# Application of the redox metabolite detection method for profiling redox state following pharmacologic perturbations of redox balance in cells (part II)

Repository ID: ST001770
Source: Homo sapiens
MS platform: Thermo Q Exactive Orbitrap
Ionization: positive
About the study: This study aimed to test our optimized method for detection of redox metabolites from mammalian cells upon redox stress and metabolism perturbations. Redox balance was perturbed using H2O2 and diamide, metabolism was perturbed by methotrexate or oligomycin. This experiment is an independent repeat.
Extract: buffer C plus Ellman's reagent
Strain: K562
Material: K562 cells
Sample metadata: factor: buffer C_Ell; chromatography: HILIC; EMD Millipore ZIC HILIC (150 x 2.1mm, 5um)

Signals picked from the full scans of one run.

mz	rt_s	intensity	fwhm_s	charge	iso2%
928.756	1134	8.1e5	21	-	-
802.782	1134	7.0e5	17	-	-
954.681	1134	6.4e5	17	-	-
128.960	1134	6.2e5	23	-	-
813.774	1134	5.3e5	19	-	-
128.913	1134	4.5e5	19	-	-
531.831	1134	4.3e5	17	-	-
917.763	1134	3.8e5	17	-	-
169.949	1134	3.1e5	26	-	-
320.903	1134	3.1e5	19	-	-
166.975	1134	2.9e5	36	-	-
805.758	1134	2.4e5	13	-	-
426.867	1134	2.4e5	23	-	-
753.744	1134	2.3e5	13	-	-
758.817	1134	2.3e5	13	-	-
393.082	1134	1.8e5	21	-	-
582.271	1134	1.8e5	54	-	-
582.338	1134	1.8e5	19	-	-
128.938	1134	1.6e5	15	-	-
778.827	1134	1.6e5	13	-	-
234.819	1134	1.5e5	17	-	-
921.710	1134	1.4e5	9	-	-
741.283	1134	1.3e5	9	-	-
77.642	1134	1.1e5	13	-	-
80.084	1134	8.1e4	11	-	-
77.640	1134	7.6e4	13	-	-
561.827	1137	1.0e6	19	-	-
466.854	1137	9.5e5	21	-	-
643.836	1137	9.3e5	17	-	-
601.846	1137	9.2e5	19	-	-
342.885	1137	9.1e5	21	-	-
718.801	1137	9.0e5	17	1	-
844.773	1137	8.9e5	21	-	-
497.855	1137	8.6e5	19	-	-
749.800	1137	8.5e5	17	-	-
791.791	1137	8.0e5	19	-	-
398.884	1137	7.1e5	21	-	-
751.773	1137	6.7e5	17	-	-
771.782	1137	6.3e5	21	-	-
645.809	1137	5.9e5	17	-	-
